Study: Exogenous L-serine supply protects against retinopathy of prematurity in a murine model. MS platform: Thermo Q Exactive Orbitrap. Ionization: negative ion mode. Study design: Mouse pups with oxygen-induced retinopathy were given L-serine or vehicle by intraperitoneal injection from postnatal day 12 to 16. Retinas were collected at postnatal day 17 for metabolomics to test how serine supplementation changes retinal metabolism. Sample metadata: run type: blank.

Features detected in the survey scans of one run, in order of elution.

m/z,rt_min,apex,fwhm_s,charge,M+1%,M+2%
129.0907,3.38,7.5e4,4,-,-,-
293.1747,3.38,6.8e4,7,-,-,-
225.0064,3.38,3.5e4,5,-,-,-
185.1169,3.38,3.3e4,7,-,-,-
245.9347,3.40,6.2e4,5,-,-,-
207.0108,3.40,4.8e4,12,-,-,-
232.9234,3.46,1.1e5,42,-,-,-
194.8672,3.46,7.5e4,18,-,-,-
196.8655,3.46,7.1e4,20,-,-,-
173.9561,3.46,6.5e4,50,-,-,-
155.9455,3.46,3.1e4,43,-,-,-
172.9565,3.49,7.7e5,116,-,-,-
154.9459,3.49,4.2e5,48,-,-,-
166.9755,3.53,3.8e4,11,-,-,-
107.0554,3.55,3.5e4,12,-,-,-
174.9533,3.57,4.6e4,41,-,-,-
165.9776,3.62,1.3e7,12,1,7,8
134.0056,3.62,3.9e5,12,1,6,-
119.9933,3.62,2.0e5,11,-,-,-
166.9771,3.62,1.3e5,11,-,-,-
201.9460,3.62,5.0e4,11,-,-,-
181.9726,3.62,4.7e4,12,-,-,-
124.0060,3.62,4.7e4,11,-,-,-
204.9990,3.62,4.4e4,29,-,-,-
150.0005,3.62,4.1e4,13,-,-,-
199.9502,3.64,3.9e5,11,-,-,-
106.0596,3.66,9.2e4,22,1,15,-
165.9399,3.66,6.1e4,12,-,-,-
135.0298,3.71,5.0e4,12,-,-,-
162.9015,3.71,4.2e4,12,-,-,-
115.0751,3.75,4.3e4,31,-,-,-
196.9929,3.77,9.9e4,83,-,-,-
292.8905,3.77,5.6e4,48,-,-,-
310.9009,3.77,3.8e4,30,-,-,-
485.1325,3.77,3.8e4,20,-,-,-
336.8973,3.77,3.6e4,112,-,-,-
106.0594,3.99,1.2e5,15,-,-,-
74.9895,3.99,4.8e4,17,-,-,-
91.0208,4.04,6.6e5,17,-,-,-
106.0198,4.17,1.3e5,5,-,-,-
107.0147,4.20,4.2e4,11,-,-,-
106.0595,4.28,1.2e5,13,-,-,-
313.1634,4.33,4.5e4,40,-,-,-
107.0238,4.35,1.6e5,93,-,-,-
117.0193,4.37,7.5e4,83,-,-,-
135.0298,4.37,6.2e4,45,-,-,-
150.0658,4.44,2.7e5,146,-,-,-
106.0597,4.44,1.2e5,8,1,12,-
107.0550,4.46,4.2e4,20,-,-,-
133.9903,4.48,5.2e4,56,-,-,-
499.1483,4.48,3.3e4,14,-,-,-
101.0596,4.50,5.3e4,33,-,-,-
106.0200,4.59,1.2e5,5,-,-,-
135.0298,4.59,5.6e4,30,-,-,-
121.0281,4.74,4.4e4,29,-,-,-
82.9529,4.76,2.6e5,10,-,-,-
84.9500,4.76,7.6e4,12,-,-,-
106.0599,4.92,8.9e4,18,-,-,-
107.0554,4.92,3.2e4,29,-,-,-
107.0152,4.94,3.8e4,16,-,-,-
106.0590,5.00,1.0e5,9,-,-,-
106.0197,5.05,1.1e5,14,-,-,-
107.0147,5.05,3.9e4,29,-,-,-
110.9744,5.09,1.7e5,13,-,-,-
99.0187,5.13,6.6e4,47,-,-,-
94.0035,5.13,3.6e4,7,-,-,-
126.9037,5.18,6.8e4,15,-,-,-
215.8364,5.18,3.4e4,24,-,-,-
135.0298,5.22,5.3e4,16,-,-,-
107.0148,5.22,3.3e4,12,-,-,-
72.9919,5.25,4.3e4,7,-,-,-
106.0592,5.29,9.1e4,11,-,-,-
106.0597,5.36,1.0e5,15,-,-,-
135.0298,5.36,5.8e4,39,-,-,-
107.0552,5.36,3.6e4,11,-,-,-
221.8733,5.38,5.4e4,7,-,-,-
248.8925,5.43,1.3e6,11,-,-,-
250.8907,5.43,5.1e5,11,-,-,-
186.9043,5.43,1.9e5,12,-,-,-
188.9025,5.45,6.6e4,13,-,-,-
150.9195,5.47,5.5e4,13,-,-,-
146.9645,5.49,3.5e5,15,-,-,-
209.9477,5.52,9.4e4,13,1,13,14
225.9253,5.52,5.9e4,13,-,-,-
119.9933,5.54,3.7e5,9,1,3,7
107.0151,5.54,3.4e4,37,-,-,-
235.9523,5.58,6.0e4,33,-,-,-
313.9298,5.65,4.3e4,35,-,-,-
106.0197,5.67,7.8e4,9,-,-,-
106.0591,6.02,7.1e4,14,-,-,-
135.0298,6.02,4.0e4,13,-,-,-
115.0387,6.07,3.9e4,20,-,-,-
147.0298,6.13,3.3e4,68,-,-,-
93.0446,6.18,4.8e4,18,-,-,-
137.0342,6.20,1.1e5,18,1,8,-
135.0298,6.22,4.3e4,22,-,-,-
106.0589,6.27,5.8e4,9,-,-,-
106.0201,6.31,8.2e4,24,-,-,-
68.0129,6.42,9.1e4,41,-,-,-
133.9903,6.42,3.4e4,430,-,-,-
106.0197,6.46,8.7e4,9,-,-,-
135.0299,6.46,3.8e4,58,-,-,-
336.8973,6.51,3.2e4,74,-,-,-
108.0190,6.60,8.6e4,72,-,-,-
106.0590,6.62,4.9e4,7,-,-,-
116.9272,6.69,9.7e4,66,-,-,-
89.0231,6.93,5.0e5,15,1,3,-
83.0238,7.13,6.3e5,41,-,-,-
106.0598,7.16,4.9e4,20,-,-,-
120.0190,7.27,4.4e4,153,-,-,-
106.0598,7.44,4.0e4,19,-,-,-
185.0553,7.44,3.9e4,19,-,-,-
106.0203,7.58,4.4e4,11,-,-,-
106.0196,7.62,4.1e4,7,-,-,-
128.0339,7.67,4.3e5,13,1,4,-
166.0529,7.92,4.8e4,167,-,-,-
127.0751,7.92,3.9e4,14,-,-,-
292.8905,7.94,8.2e4,148,-,-,-
105.9346,8.01,1.9e5,80,-,-,-
194.8673,8.01,9.0e4,75,-,-,-
196.8655,8.01,9.0e4,67,-,-,-
174.9534,8.01,7.5e4,143,-,-,-
205.8313,8.01,3.8e4,48,-,-,-
203.8331,8.04,3.7e4,65,-,-,-
107.9328,8.19,8.2e4,76,-,-,-
173.9561,8.22,1.2e5,120,1,14,-
155.9455,8.26,6.0e4,139,-,-,-
172.9565,8.29,1.5e6,144,-,-,-
154.9460,8.29,7.9e5,143,-,-,-
156.9428,8.31,3.6e4,97,-,-,-
149.0455,8.49,4.3e4,13,-,-,-
109.9407,8.51,5.1e4,13,-,-,-
203.8676,8.51,4.0e4,18,-,-,-
187.0961,8.51,3.8e4,12,-,-,-
135.9437,8.53,6.2e5,12,1,3,35
114.9349,8.53,3.9e5,230,-,-,-
184.9366,8.53,6.7e4,11,-,-,-
224.8765,8.53,6.1e4,12,-,-,-
205.8658,8.53,3.5e4,18,-,-,-
115.0023,8.56,1.1e5,11,-,-,-
171.0663,8.60,8.9e4,53,1,10,-
125.8978,8.69,7.7e4,41,-,-,-
136.8617,8.69,5.2e4,4,-,-,-
221.7993,8.71,4.0e4,27,-,-,-
123.9007,8.74,5.4e5,29,-,-,-
129.0180,8.74,1.0e5,11,-,-,-
223.7972,8.74,4.7e4,29,-,-,-
169.8326,8.76,6.2e5,11,-,-,-
208.9333,8.76,6.0e5,14,-,-,-
132.8664,8.76,5.4e5,14,-,-,-
167.8353,8.76,4.5e5,11,-,-,-
134.8637,8.76,4.2e5,11,-,-,-
171.8302,8.76,2.2e5,11,-,-,-
125.8988,8.76,1.9e5,27,-,-,-
136.8617,8.76,1.1e5,7,-,-,-
250.9804,8.76,5.8e4,14,-,-,-
209.9329,8.76,5.3e4,12,1,16,35
288.9079,8.76,4.8e4,14,-,-,-
210.9303,8.78,2.2e5,12,-,-,-
286.9109,8.78,1.1e5,14,-,-,-
173.8276,8.78,6.0e4,11,-,-,-
149.0455,8.78,3.5e4,12,-,-,-
127.8959,8.81,5.8e4,27,-,-,-
212.8335,8.92,8.8e4,33,-,-,-
214.8316,8.94,1.0e5,32,-,-,-
135.0285,9.18,8.1e4,20,-,-,-
191.0548,9.22,1.3e5,11,1,7,-
107.0430,9.47,6.6e4,14,-,-,-
145.0506,9.54,1.0e5,29,-,-,-
122.0346,9.57,5.1e4,36,-,-,-
181.0128,9.71,3.7e4,10,-,-,-
165.0178,9.73,4.6e6,10,1,8,1
121.0281,9.73,2.0e6,8,1,6,-
107.0431,9.73,4.7e4,48,-,-,-
203.8331,9.80,7.3e4,160,-,-,-
205.8313,9.80,6.5e4,195,-,-,-
134.8634,9.80,5.0e4,5,-,-,-
166.0529,9.87,4.7e4,61,-,-,-
346.0547,10.16,5.7e4,7,1,13,-
195.0497,10.19,1.4e5,141,1,6,-
95.9789,10.26,1.2e5,617,-,-,-
122.0346,10.37,4.6e4,10,-,-,-
194.8673,10.51,1.5e5,281,-,-,-
232.9235,10.58,3.0e5,271,-,-,-
105.9346,10.60,3.1e5,1107,-,-,-
173.9561,10.60,1.7e5,199,-,-,-
156.9429,10.60,5.0e4,119,-,-,-
196.8655,10.63,1.4e5,277,1,3,20
134.9717,10.67,4.8e4,200,-,-,-
131.0350,10.67,3.9e4,12,-,-,-
161.0441,10.69,3.6e4,8,-,-,-
196.9930,10.72,2.3e5,199,-,-,-
147.0285,10.74,7.3e4,10,-,-,-
267.0712,10.76,3.6e4,14,1,11,-
205.0704,10.81,3.2e4,17,-,-,-
96.9762,10.86,7.5e4,414,-,-,-
233.9230,10.86,4.6e4,266,-,-,-
117.0180,10.90,5.5e4,10,-,-,-
131.0349,10.90,4.9e4,5,-,-,-
131.0349,10.97,5.3e4,8,-,-,-
